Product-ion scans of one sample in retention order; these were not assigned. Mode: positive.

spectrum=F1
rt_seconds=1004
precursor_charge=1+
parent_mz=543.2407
Product m/z | height
67.054 | 999
91.019 | 807
109.026 | 591
94.025 | 541
71.086 | 523
389.111 | 438
146.057 | 437
110.103 | 416
370.115 | 300
END

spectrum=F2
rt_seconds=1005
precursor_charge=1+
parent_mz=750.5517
Product m/z | height
750.548 | 999
109.101 | 55
230.152 | 54
586.391 | 53
413.962 | 49
414.443 | 46
716.606 | 43
157.124 | 42
508.376 | 34
177.109 | 32
713.405 | 31
120.042 | 28
57.032 | 19
586.420 | 18
END

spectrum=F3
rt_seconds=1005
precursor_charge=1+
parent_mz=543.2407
Product m/z | height
543.240 | 999
177.110 | 89
222.149 | 65
500.227 | 63
420.189 | 52
296.334 | 34
289.122 | 32
422.055 | 32
180.036 | 28
281.743 | 25
527.453 | 24
153.073 | 13
222.182 | 11
END

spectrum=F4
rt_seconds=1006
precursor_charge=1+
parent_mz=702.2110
Product m/z | height
371.099 | 999
429.088 | 913
372.103 | 398
297.078 | 302
445.119 | 285
446.116 | 258
223.063 | 242
373.096 | 235
355.067 | 214
283.050 | 209
430.090 | 194
281.049 | 190
530.358 | 176
341.017 | 150
END

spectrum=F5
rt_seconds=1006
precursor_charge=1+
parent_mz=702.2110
Product m/z | height
73.047 | 999
266.997 | 949
223.064 | 509
355.069 | 469
341.015 | 450
281.049 | 423
149.022 | 342
71.086 | 321
356.067 | 320
342.018 | 271
453.214 | 260
357.069 | 228
282.050 | 226
283.045 | 210
END

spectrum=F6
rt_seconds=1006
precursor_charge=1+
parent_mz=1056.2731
Product m/z | height
73.046 | 999
266.998 | 901
281.049 | 599
341.012 | 418
355.069 | 372
356.066 | 258
207.029 | 252
268.003 | 121
223.062 | 103
357.067 | 97
199.110 | 91
282.052 | 72
86.096 | 71
415.038 | 68
END

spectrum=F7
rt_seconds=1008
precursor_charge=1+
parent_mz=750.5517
Product m/z | height
750.547 | 999
285.182 | 47
387.209 | 34
626.443 | 24
682.521 | 18
228.141 | 18
439.311 | 18
705.501 | 18
745.031 | 17
718.448 | 16
127.075 | 14
624.547 | 12
382.273 | 9
707.582 | 6
END

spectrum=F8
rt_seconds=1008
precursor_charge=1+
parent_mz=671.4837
Product m/z | height
671.482 | 999
393.260 | 677
73.045 | 253
121.062 | 208
335.214 | 175
184.101 | 173
584.603 | 165
391.241 | 106
394.264 | 93
562.375 | 83
125.059 | 82
389.353 | 77
533.378 | 72
118.048 | 69
END

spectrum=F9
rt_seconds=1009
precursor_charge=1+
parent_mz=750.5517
Product m/z | height
750.547 | 999
59.048 | 323
365.142 | 192
320.249 | 177
571.407 | 147
133.087 | 116
275.098 | 106
236.146 | 85
497.327 | 66
589.500 | 58
57.072 | 55
235.260 | 51
111.043 | 49
95.083 | 48
END

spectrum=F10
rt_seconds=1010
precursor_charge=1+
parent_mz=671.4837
Product m/z | height
671.484 | 999
222.150 | 167
119.051 | 158
491.373 | 124
559.358 | 115
269.222 | 89
393.257 | 80
221.141 | 58
655.420 | 53
428.274 | 44
451.163 | 39
656.523 | 25
493.310 | 24
END

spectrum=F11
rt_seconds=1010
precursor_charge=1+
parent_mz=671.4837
Product m/z | height
671.480 | 999
89.059 | 296
324.116 | 296
335.216 | 266
393.262 | 216
271.238 | 192
571.399 | 175
531.358 | 149
339.279 | 123
573.403 | 89
392.246 | 87
229.144 | 85
557.374 | 70
654.477 | 67
END

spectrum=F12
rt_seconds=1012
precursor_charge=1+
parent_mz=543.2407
Product m/z | height
415.184 | 999
286.140 | 583
417.195 | 472
396.185 | 464
59.060 | 453
416.180 | 404
177.063 | 394
356.165 | 388
330.219 | 292
351.180 | 277
155.105 | 265
389.230 | 218
245.114 | 186
169.055 | 185
END

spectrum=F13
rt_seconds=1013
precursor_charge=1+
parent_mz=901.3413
Product m/z | height
901.343 | 999
303.230 | 102
620.363 | 58
839.616 | 52
784.279 | 49
883.585 | 47
99.025 | 44
491.168 | 44
119.084 | 39
885.869 | 36
766.583 | 34
784.339 | 23
824.413 | 15
393.168 | 13
END

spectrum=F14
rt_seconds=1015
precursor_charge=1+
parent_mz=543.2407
Product m/z | height
543.240 | 999
415.181 | 63
133.084 | 45
191.183 | 30
499.209 | 15
END

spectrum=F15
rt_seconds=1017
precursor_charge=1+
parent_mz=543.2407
Product m/z | height
543.241 | 999
456.209 | 138
127.071 | 81
397.167 | 72
280.887 | 60
287.198 | 55
517.353 | 49
294.316 | 37
469.704 | 35
372.288 | 34
134.063 | 13
238.094 | 13
376.245 | 9
END

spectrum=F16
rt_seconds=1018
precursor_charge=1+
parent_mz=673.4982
Product m/z | height
673.499 | 999
536.304 | 106
279.230 | 98
337.266 | 85
425.304 | 81
162.055 | 68
655.494 | 53
639.478 | 51
148.025 | 45
392.321 | 42
670.964 | 39
165.125 | 34
659.472 | 28
607.388 | 24
END

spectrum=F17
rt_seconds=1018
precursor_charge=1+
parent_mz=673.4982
Product m/z | height
673.499 | 999
393.254 | 879
131.082 | 761
206.079 | 691
109.100 | 590
198.094 | 492
395.266 | 421
161.132 | 401
638.446 | 358
394.264 | 318
360.327 | 299
456.217 | 270
163.111 | 251
655.518 | 231
END

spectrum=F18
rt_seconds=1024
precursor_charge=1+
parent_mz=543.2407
Product m/z | height
543.240 | 999
254.109 | 49
529.382 | 46
499.395 | 44
530.293 | 24
355.162 | 23
191.178 | 21
197.090 | 18
END

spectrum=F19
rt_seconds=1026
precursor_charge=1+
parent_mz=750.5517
Product m/z | height
750.546 | 999
356.236 | 509
178.115 | 448
57.068 | 377
564.360 | 306
113.131 | 269
686.560 | 246
103.075 | 243
288.256 | 236
746.027 | 155
706.488 | 150
581.221 | 144
735.476 | 138
380.354 | 122
END

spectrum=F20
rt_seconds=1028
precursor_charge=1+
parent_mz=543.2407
Product m/z | height
81.018 | 999
233.129 | 825
312.133 | 791
330.111 | 683
242.207 | 582
133.099 | 497
254.187 | 463
69.067 | 451
212.160 | 432
156.080 | 365
195.080 | 337
278.150 | 283
96.086 | 260
151.050 | 242
END

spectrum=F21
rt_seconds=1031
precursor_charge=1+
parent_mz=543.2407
Product m/z | height
543.241 | 999
390.843 | 79
294.316 | 67
278.144 | 48
239.135 | 46
409.753 | 45
221.136 | 41
311.129 | 26
431.300 | 25
149.096 | 20
296.334 | 18
455.911 | 17
279.218 | 6
END

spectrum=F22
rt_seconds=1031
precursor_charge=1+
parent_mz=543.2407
Product m/z | height
97.028 | 999
221.117 | 450
283.090 | 305
348.269 | 279
134.019 | 225
205.112 | 168
END

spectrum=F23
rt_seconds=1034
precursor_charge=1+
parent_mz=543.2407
Product m/z | height
543.240 | 999
529.229 | 79
499.140 | 67
296.328 | 62
282.280 | 50
415.179 | 39
434.831 | 28
206.928 | 26
103.036 | 26
397.209 | 26
453.259 | 17
397.175 | 15
500.242 | 13
313.148 | 12
END

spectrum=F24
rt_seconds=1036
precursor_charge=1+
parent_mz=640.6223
Product m/z | height
640.622 | 999
57.032 | 151
467.370 | 107
360.231 | 67
341.307 | 66
289.184 | 62
608.333 | 54
500.297 | 50
283.256 | 49
421.262 | 33
340.354 | 31
579.518 | 26
606.769 | 24
312.294 | 21
END

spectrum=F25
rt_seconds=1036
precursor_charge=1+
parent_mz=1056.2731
Product m/z | height
355.068 | 999
281.050 | 760
341.016 | 414
372.100 | 369
357.068 | 366
356.068 | 347
371.101 | 322
429.087 | 317
268.994 | 262
266.999 | 220
223.063 | 206
282.049 | 178
430.089 | 174
373.097 | 174
END

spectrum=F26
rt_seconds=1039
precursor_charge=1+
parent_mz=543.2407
Product m/z | height
543.240 | 999
133.084 | 138
141.065 | 70
86.102 | 65
125.131 | 47
418.229 | 23
305.120 | 22
347.255 | 22
502.351 | 21
307.108 | 9
END

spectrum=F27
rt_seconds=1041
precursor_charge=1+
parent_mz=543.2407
Product m/z | height
543.241 | 999
394.267 | 45
415.181 | 37
528.447 | 19
376.305 | 18
END

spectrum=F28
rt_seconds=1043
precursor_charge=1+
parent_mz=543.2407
Product m/z | height
543.240 | 999
74.097 | 89
415.186 | 45
83.058 | 32
416.185 | 32
377.304 | 31
346.252 | 30
389.806 | 16
493.382 | 16
349.116 | 16
541.620 | 13
68.057 | 12
279.056 | 10
528.478 | 8
END

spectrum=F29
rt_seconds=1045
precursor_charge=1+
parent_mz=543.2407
Product m/z | height
543.241 | 999
109.099 | 87
120.076 | 54
498.220 | 52
308.263 | 48
111.119 | 44
503.249 | 30
347.255 | 29
502.873 | 27
482.732 | 23
373.345 | 21
435.394 | 21
435.263 | 21
379.261 | 19
END

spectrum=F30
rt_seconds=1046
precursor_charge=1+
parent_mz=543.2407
Product m/z | height
543.242 | 999
90.975 | 34
352.129 | 26
528.217 | 24
498.223 | 21
328.276 | 15
526.395 | 13
528.390 | 12
332.078 | 7
525.415 | 6
END

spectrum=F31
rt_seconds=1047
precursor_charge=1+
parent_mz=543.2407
Product m/z | height
543.240 | 999
370.172 | 30
264.088 | 26
526.214 | 25
296.328 | 25
175.112 | 21
499.388 | 16
416.194 | 16
528.438 | 15
311.239 | 15
317.177 | 13
498.218 | 13
254.108 | 13
222.062 | 9
END

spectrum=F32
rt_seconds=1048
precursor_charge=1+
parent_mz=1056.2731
Product m/z | height
355.069 | 999
429.086 | 679
341.015 | 456
73.046 | 406
371.099 | 380
357.064 | 288
356.065 | 272
342.012 | 253
281.051 | 240
282.048 | 194
445.120 | 165
390.272 | 150
223.060 | 148
147.063 | 136
END

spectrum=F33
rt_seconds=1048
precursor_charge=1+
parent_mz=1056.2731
Product m/z | height
73.046 | 999
281.050 | 770
266.998 | 698
341.016 | 600
355.072 | 392
147.066 | 358
357.069 | 305
343.011 | 289
207.032 | 272
268.000 | 223
282.052 | 213
222.144 | 212
223.063 | 201
293.144 | 195
END

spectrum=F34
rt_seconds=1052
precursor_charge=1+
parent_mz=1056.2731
Product m/z | height
355.067 | 999
341.016 | 564
73.047 | 468
281.051 | 461
223.062 | 384
371.100 | 373
356.069 | 295
372.098 | 283
429.087 | 268
430.089 | 268
373.101 | 186
147.063 | 183
431.086 | 166
432.083 | 153
END

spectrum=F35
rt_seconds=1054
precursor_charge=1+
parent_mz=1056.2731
Product m/z | height
371.099 | 999
446.120 | 517
355.068 | 481
445.122 | 409
373.098 | 305
356.070 | 283
429.087 | 273
372.098 | 272
281.049 | 231
1056.272 | 204
448.121 | 157
503.103 | 157
297.084 | 135
223.058 | 132
END

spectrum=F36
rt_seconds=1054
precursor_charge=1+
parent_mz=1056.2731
Product m/z | height
355.069 | 999
429.087 | 366
371.101 | 310
341.016 | 246
356.071 | 242
73.046 | 239
147.063 | 217
372.104 | 186
431.087 | 167
357.069 | 160
281.049 | 159
224.069 | 154
445.121 | 139
342.019 | 126
END

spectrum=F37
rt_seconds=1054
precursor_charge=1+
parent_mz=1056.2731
Product m/z | height
73.046 | 999
281.050 | 976
355.067 | 702
341.014 | 361
266.996 | 299
356.069 | 280
208.034 | 220
282.054 | 219
223.061 | 217
74.046 | 214
147.066 | 210
267.997 | 170
342.016 | 167
324.986 | 162
END

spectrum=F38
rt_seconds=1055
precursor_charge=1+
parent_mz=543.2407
Product m/z | height
543.242 | 999
89.058 | 50
229.192 | 33
416.191 | 30
415.179 | 30
377.098 | 26
471.257 | 21
526.211 | 16
324.184 | 8
END

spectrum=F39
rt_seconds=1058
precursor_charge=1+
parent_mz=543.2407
Product m/z | height
543.240 | 999
279.229 | 92
72.904 | 87
399.318 | 72
141.113 | 68
133.084 | 62
83.084 | 58
498.223 | 53
349.105 | 45
286.143 | 38
415.172 | 32
529.369 | 29
395.182 | 28
222.148 | 18
END

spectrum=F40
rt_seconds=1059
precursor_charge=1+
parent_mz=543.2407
Product m/z | height
180.061 | 999
58.040 | 594
79.053 | 433
165.126 | 388
129.067 | 346
111.041 | 336
195.073 | 310
223.069 | 250
151.046 | 197
115.051 | 182
254.112 | 175
415.180 | 120
55.054 | 101
431.354 | 77
END

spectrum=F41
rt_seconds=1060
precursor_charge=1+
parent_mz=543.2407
Product m/z | height
543.241 | 999
257.241 | 53
254.112 | 43
495.489 | 40
316.088 | 36
261.158 | 31
500.389 | 29
387.234 | 29
330.130 | 28
455.252 | 25
152.033 | 23
222.146 | 22
259.149 | 20
347.257 | 20
END

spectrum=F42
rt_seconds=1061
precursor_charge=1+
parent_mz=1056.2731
Product m/z | height
355.070 | 999
356.069 | 631
371.099 | 432
429.088 | 411
372.099 | 321
341.016 | 280
281.049 | 273
431.083 | 207
282.053 | 201
342.012 | 196
207.033 | 190
491.056 | 171
153.091 | 168
147.064 | 132
END

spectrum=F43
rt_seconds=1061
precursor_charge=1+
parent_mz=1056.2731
Product m/z | height
281.050 | 999
73.046 | 943
341.017 | 901
266.996 | 512
355.067 | 494
147.064 | 418
223.062 | 371
342.018 | 367
267.996 | 315
357.071 | 286
356.070 | 261
221.083 | 225
343.015 | 190
359.293 | 173
END

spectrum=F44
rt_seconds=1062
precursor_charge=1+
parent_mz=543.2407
Product m/z | height
543.241 | 999
123.114 | 49
498.216 | 46
109.097 | 42
227.152 | 35
284.265 | 25
264.095 | 22
415.186 | 15
498.046 | 10
221.185 | 6
526.211 | 6
END

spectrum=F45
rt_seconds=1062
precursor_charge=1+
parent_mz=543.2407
Product m/z | height
416.186 | 999
415.183 | 982
417.194 | 686
254.113 | 537
264.094 | 514
418.202 | 473
498.216 | 450
543.241 | 433
277.114 | 378
90.977 | 360
362.165 | 333
500.236 | 320
175.108 | 312
396.187 | 307
END

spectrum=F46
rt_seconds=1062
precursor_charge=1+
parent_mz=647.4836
Product m/z | height
647.484 | 999
490.465 | 96
311.289 | 91
133.083 | 70
546.347 | 70
279.158 | 60
195.153 | 55
632.362 | 46
134.088 | 27
147.098 | 22
630.607 | 20
579.285 | 16
147.116 | 14
END

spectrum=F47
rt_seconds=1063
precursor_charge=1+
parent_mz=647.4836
Product m/z | height
647.485 | 999
335.217 | 584
85.101 | 353
593.418 | 308
195.096 | 308
507.356 | 164
219.104 | 156
57.067 | 154
336.222 | 141
149.130 | 138
196.120 | 124
85.064 | 117
251.126 | 104
315.156 | 82
END

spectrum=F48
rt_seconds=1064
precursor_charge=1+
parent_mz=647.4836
Product m/z | height
647.485 | 999
133.086 | 88
368.353 | 81
279.226 | 47
341.304 | 35
376.169 | 32
320.291 | 30
END

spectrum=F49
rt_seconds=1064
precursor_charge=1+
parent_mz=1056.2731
Product m/z | height
355.069 | 999
266.997 | 593
356.072 | 383
429.088 | 312
281.050 | 309
341.016 | 218
87.044 | 190
430.088 | 189
357.070 | 184
372.099 | 160
73.046 | 156
297.084 | 155
342.018 | 112
283.050 | 111
END

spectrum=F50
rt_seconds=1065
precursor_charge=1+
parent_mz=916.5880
Product m/z | height
898.590 | 999
900.580 | 818
899.582 | 653
780.502 | 452
916.585 | 407
402.239 | 405
637.426 | 394
655.357 | 380
636.345 | 367
716.503 | 358
460.446 | 334
450.331 | 247
484.276 | 244
640.324 | 240
END

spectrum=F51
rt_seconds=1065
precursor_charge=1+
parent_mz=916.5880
Product m/z | height
450.333 | 999
188.108 | 399
157.102 | 365
109.099 | 323
451.339 | 307
632.354 | 288
162.125 | 245
89.058 | 239
193.097 | 237
609.350 | 235
300.172 | 228
899.705 | 215
472.276 | 215
473.284 | 204
END

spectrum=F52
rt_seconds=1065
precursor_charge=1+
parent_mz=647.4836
Product m/z | height
647.483 | 999
461.352 | 108
101.113 | 94
222.147 | 86
514.283 | 84
559.486 | 76
219.104 | 74
467.232 | 72
505.329 | 62
584.516 | 52
569.308 | 36
479.249 | 29
310.283 | 27
618.122 | 21
END

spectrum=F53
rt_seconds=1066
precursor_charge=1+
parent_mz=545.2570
Product m/z | height
545.254 | 999
85.064 | 257
57.034 | 169
530.471 | 129
369.294 | 128
177.110 | 111
529.421 | 96
458.348 | 95
512.401 | 88
296.334 | 83
434.322 | 81
462.681 | 56
323.149 | 48
193.013 | 39
END

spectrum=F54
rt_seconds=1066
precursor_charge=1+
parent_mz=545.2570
Product m/z | height
417.197 | 999
55.016 | 551
123.042 | 519
71.083 | 489
89.059 | 484
545.256 | 478
224.071 | 397
336.208 | 383
169.056 | 311
123.052 | 306
306.105 | 283
501.240 | 281
83.083 | 215
188.069 | 199
END

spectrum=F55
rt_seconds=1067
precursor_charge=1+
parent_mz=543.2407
Product m/z | height
543.240 | 999
74.097 | 66
375.289 | 59
108.041 | 49
305.127 | 39
327.166 | 38
183.065 | 37
456.208 | 22
525.223 | 19
194.150 | 19
269.222 | 18
439.303 | 15
353.217 | 13
517.313 | 11
END

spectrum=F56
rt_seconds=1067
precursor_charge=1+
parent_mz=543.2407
Product m/z | height
175.081 | 999
198.127 | 891
151.047 | 888
77.006 | 554
185.134 | 514
83.084 | 469
94.023 | 451
313.359 | 247
258.116 | 231
73.029 | 220
236.086 | 52
END

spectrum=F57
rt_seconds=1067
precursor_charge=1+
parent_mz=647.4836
Product m/z | height
647.485 | 999
336.218 | 89
85.103 | 86
435.285 | 74
518.421 | 64
134.089 | 56
513.700 | 36
121.061 | 35
277.211 | 32
630.345 | 30
151.147 | 28
601.354 | 28
424.171 | 25
255.206 | 19
END

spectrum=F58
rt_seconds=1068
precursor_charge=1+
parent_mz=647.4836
Product m/z | height
647.484 | 999
187.147 | 800
89.058 | 684
633.528 | 603
242.159 | 600
194.153 | 514
234.191 | 513
588.488 | 446
84.080 | 422
507.360 | 407
90.061 | 326
479.226 | 315
391.246 | 284
614.506 | 277
END

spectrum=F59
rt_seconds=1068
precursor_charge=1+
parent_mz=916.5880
Product m/z | height
450.334 | 999
898.577 | 745
899.587 | 452
636.349 | 321
798.533 | 238
836.018 | 224
455.275 | 220
281.154 | 188
69.068 | 180
451.330 | 177
269.151 | 171
755.512 | 165
718.504 | 161
916.584 | 157
END

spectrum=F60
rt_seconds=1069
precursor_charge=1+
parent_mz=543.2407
Product m/z | height
543.240 | 999
418.164 | 49
528.228 | 29
515.240 | 27
514.236 | 25
415.184 | 20
509.253 | 19
378.316 | 16
277.125 | 16
273.257 | 13
133.083 | 12
442.313 | 9
END

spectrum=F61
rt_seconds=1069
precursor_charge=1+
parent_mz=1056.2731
Product m/z | height
355.070 | 999
429.087 | 658
341.016 | 470
281.051 | 460
357.069 | 440
371.100 | 293
223.063 | 255
356.072 | 240
147.064 | 238
297.082 | 204
207.029 | 198
373.092 | 160
430.088 | 149
432.086 | 133
END

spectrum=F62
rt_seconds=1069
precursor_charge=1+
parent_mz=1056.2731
Product m/z | height
73.047 | 999
281.050 | 812
223.062 | 448
355.066 | 403
341.016 | 332
266.999 | 290
356.069 | 260
74.049 | 218
282.051 | 161
207.035 | 157
223.078 | 148
283.043 | 124
343.020 | 119
75.042 | 107
END

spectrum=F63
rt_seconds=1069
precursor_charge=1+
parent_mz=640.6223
Product m/z | height
640.617 | 999
467.373 | 473
106.948 | 418
313.273 | 402
215.100 | 357
351.287 | 355
283.191 | 354
340.359 | 251
341.302 | 183
357.069 | 182
575.661 | 156
608.688 | 137
357.140 | 107
614.515 | 100
END

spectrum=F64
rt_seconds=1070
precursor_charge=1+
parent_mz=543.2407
Product m/z | height
543.242 | 999
175.130 | 152
347.256 | 106
109.062 | 76
473.287 | 72
526.210 | 41
384.179 | 39
527.216 | 18
415.184 | 10
END

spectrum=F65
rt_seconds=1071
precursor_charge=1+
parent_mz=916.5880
Product m/z | height
450.335 | 999
178.013 | 206
311.161 | 206
654.362 | 206
71.051 | 197
174.135 | 193
426.278 | 182
57.070 | 178
735.514 | 177
239.108 | 164
288.160 | 158
188.107 | 137
572.329 | 135
472.286 | 127
END

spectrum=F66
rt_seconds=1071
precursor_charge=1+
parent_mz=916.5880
Product m/z | height
451.337 | 999
450.330 | 921
188.107 | 657
255.173 | 367
284.163 | 364
181.101 | 346
211.108 | 331
263.136 | 262
191.104 | 239
374.245 | 217
268.142 | 213
293.157 | 191
470.278 | 171
127.114 | 166
END

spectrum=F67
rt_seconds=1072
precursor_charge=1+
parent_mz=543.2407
Product m/z | height
543.241 | 999
395.190 | 130
311.137 | 104
57.070 | 100
397.174 | 58
247.165 | 44
456.201 | 17
175.134 | 16
393.209 | 13
END

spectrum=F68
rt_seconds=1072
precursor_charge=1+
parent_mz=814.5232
Product m/z | height
814.527 | 999
184.070 | 339
354.274 | 224
727.579 | 169
357.060 | 122
191.182 | 110
356.170 | 75
799.546 | 50
END

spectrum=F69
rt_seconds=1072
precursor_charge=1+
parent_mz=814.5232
Product m/z | height
728.571 | 999
416.221 | 931
814.514 | 884
85.026 | 797
73.027 | 721
97.062 | 710
306.163 | 562
57.031 | 557
106.063 | 543
198.122 | 528
346.176 | 508
187.107 | 506
555.301 | 485
553.289 | 386
END

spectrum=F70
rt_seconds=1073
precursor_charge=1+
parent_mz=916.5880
Product m/z | height
899.582 | 999
451.337 | 475
898.578 | 475
259.203 | 370
637.880 | 292
898.862 | 290
450.334 | 283
690.440 | 249
916.590 | 211
492.236 | 190
188.105 | 180
590.335 | 178
466.366 | 170
734.512 | 165
END

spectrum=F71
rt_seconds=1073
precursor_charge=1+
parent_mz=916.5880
Product m/z | height
450.336 | 999
412.261 | 568
283.168 | 488
240.110 | 466
188.106 | 453
572.331 | 445
284.171 | 429
311.167 | 409
282.145 | 371
123.042 | 327
265.154 | 310
189.108 | 290
162.126 | 280
573.332 | 269
END

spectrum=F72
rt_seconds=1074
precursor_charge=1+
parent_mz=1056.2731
Product m/z | height
355.069 | 999
356.068 | 487
281.049 | 351
341.016 | 344
371.099 | 298
73.046 | 297
430.088 | 152
266.996 | 111
373.098 | 111
342.015 | 110
357.074 | 107
429.087 | 84
431.090 | 79
417.033 | 79
END

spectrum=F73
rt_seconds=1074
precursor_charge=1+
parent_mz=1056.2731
Product m/z | height
73.047 | 999
281.050 | 586
341.015 | 442
355.069 | 310
266.999 | 225
343.013 | 186
267.996 | 176
74.048 | 165
344.008 | 131
356.068 | 131
223.062 | 128
147.064 | 124
148.067 | 98
209.024 | 95
END

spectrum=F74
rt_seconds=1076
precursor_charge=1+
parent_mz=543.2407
Product m/z | height
543.241 | 999
59.049 | 98
200.101 | 88
151.047 | 80
498.216 | 78
169.059 | 54
286.088 | 49
405.170 | 39
143.116 | 28
271.201 | 28
378.352 | 24
296.325 | 23
525.266 | 21
312.325 | 13
END

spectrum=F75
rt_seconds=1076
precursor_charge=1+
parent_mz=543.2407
Product m/z | height
397.169 | 999
417.195 | 933
355.161 | 798
415.183 | 798
498.220 | 797
195.070 | 718
499.217 | 558
277.125 | 558
169.056 | 502
416.202 | 493
396.192 | 399
543.242 | 377
407.181 | 358
457.334 | 336
END

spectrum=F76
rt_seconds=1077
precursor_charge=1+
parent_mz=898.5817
Product m/z | height
898.583 | 999
882.586 | 281
603.350 | 166
221.094 | 164
881.569 | 141
337.246 | 136
380.234 | 101
622.304 | 93
546.282 | 90
880.565 | 84
637.398 | 80
800.470 | 72
534.276 | 64
188.104 | 59
END

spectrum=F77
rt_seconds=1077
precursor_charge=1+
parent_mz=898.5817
Product m/z | height
898.575 | 999
471.379 | 617
466.254 | 593
352.287 | 547
170.057 | 460
637.356 | 454
215.127 | 405
472.278 | 388
451.330 | 383
215.104 | 380
188.110 | 375
678.413 | 368
522.313 | 368
195.115 | 350
END

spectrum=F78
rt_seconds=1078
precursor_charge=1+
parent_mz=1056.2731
Product m/z | height
355.067 | 999
356.068 | 862
341.015 | 489
73.047 | 486
281.051 | 478
429.090 | 457
430.090 | 276
147.063 | 216
207.030 | 187
223.061 | 152
357.068 | 147
342.012 | 144
267.998 | 140
431.090 | 120
END

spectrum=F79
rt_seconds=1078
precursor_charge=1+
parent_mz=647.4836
Product m/z | height
647.484 | 999
629.525 | 262
89.059 | 152
507.357 | 148
368.346 | 147
235.094 | 145
632.311 | 128
133.083 | 127
439.260 | 89
268.231 | 79
175.133 | 74
631.410 | 74
221.136 | 45
453.325 | 12
END

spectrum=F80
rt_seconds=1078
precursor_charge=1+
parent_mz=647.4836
Product m/z | height
647.484 | 999
392.250 | 615
99.043 | 501
490.278 | 496
335.216 | 422
57.072 | 418
308.288 | 374
265.251 | 294
396.371 | 254
453.296 | 254
336.224 | 253
409.183 | 205
461.179 | 165
535.298 | 141
END

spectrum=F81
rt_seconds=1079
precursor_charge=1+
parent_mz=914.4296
Product m/z | height
869.369 | 999
870.374 | 870
871.373 | 431
914.430 | 322
898.577 | 257
269.155 | 151
899.576 | 125
188.102 | 58
751.288 | 50
226.987 | 47
872.392 | 45
501.277 | 44
716.512 | 41
500.281 | 39
END

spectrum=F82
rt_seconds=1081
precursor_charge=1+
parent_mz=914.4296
Product m/z | height
869.370 | 999
870.377 | 445
871.378 | 166
914.427 | 165
395.232 | 57
898.577 | 46
END

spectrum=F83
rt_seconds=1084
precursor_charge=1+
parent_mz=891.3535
Product m/z | height
891.355 | 999
415.142 | 39
416.144 | 14
499.205 | 7
57.032 | 7
169.000 | 6
END

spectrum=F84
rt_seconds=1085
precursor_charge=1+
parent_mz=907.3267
Product m/z | height
907.328 | 999
122.071 | 164
237.076 | 152
283.266 | 142
863.506 | 67
97.065 | 47
340.354 | 41
331.134 | 36
221.126 | 34
632.538 | 33
673.243 | 32
335.226 | 31
177.165 | 29
817.559 | 28
END

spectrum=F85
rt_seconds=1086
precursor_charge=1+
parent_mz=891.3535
Product m/z | height
891.352 | 999
415.141 | 514
499.200 | 247
416.146 | 128
500.201 | 102
169.001 | 79
83.049 | 66
162.991 | 57
234.154 | 55
353.132 | 55
119.084 | 42
337.151 | 36
59.059 | 34
520.544 | 33
END

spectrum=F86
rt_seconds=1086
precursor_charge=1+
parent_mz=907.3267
Product m/z | height
907.328 | 999
337.265 | 20
504.113 | 17
295.103 | 15
726.156 | 14
395.210 | 14
87.043 | 12
161.117 | 11
866.780 | 10
96.925 | 7
862.577 | 7
END

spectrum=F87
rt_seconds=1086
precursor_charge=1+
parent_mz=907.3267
Product m/z | height
907.328 | 999
589.283 | 80
515.188 | 61
504.105 | 60
445.231 | 40
322.177 | 33
629.551 | 29
324.199 | 27
341.027 | 27
601.422 | 24
827.736 | 19
263.223 | 16
682.199 | 12
END

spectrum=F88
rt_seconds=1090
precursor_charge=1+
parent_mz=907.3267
Product m/z | height
907.327 | 999
529.221 | 50
741.297 | 32
553.462 | 19
351.174 | 16
341.014 | 15
432.209 | 14
238.080 | 11
605.366 | 11
840.401 | 10
368.213 | 9
END

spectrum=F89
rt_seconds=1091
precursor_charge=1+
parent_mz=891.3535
Product m/z | height
891.354 | 999
415.144 | 7
END

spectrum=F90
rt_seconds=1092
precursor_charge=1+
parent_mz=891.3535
Product m/z | height
891.350 | 999
415.142 | 445
499.198 | 179
500.197 | 135
416.148 | 117
162.990 | 85
59.049 | 84
469.189 | 73
169.000 | 71
309.110 | 50
83.047 | 48
311.295 | 43
444.079 | 41
481.189 | 40
END

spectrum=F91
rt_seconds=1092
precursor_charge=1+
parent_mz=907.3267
Product m/z | height
907.328 | 999
445.145 | 14
342.374 | 9
770.922 | 8
874.755 | 8
899.512 | 7
END

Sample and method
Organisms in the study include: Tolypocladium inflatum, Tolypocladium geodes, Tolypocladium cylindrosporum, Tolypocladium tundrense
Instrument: 6545 Q-TOF LC/MS
Preparation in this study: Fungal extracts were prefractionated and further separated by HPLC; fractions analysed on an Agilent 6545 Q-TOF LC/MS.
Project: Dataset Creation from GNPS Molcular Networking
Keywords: fungi, peptaibols, peptaibiotics, tolypocladamide
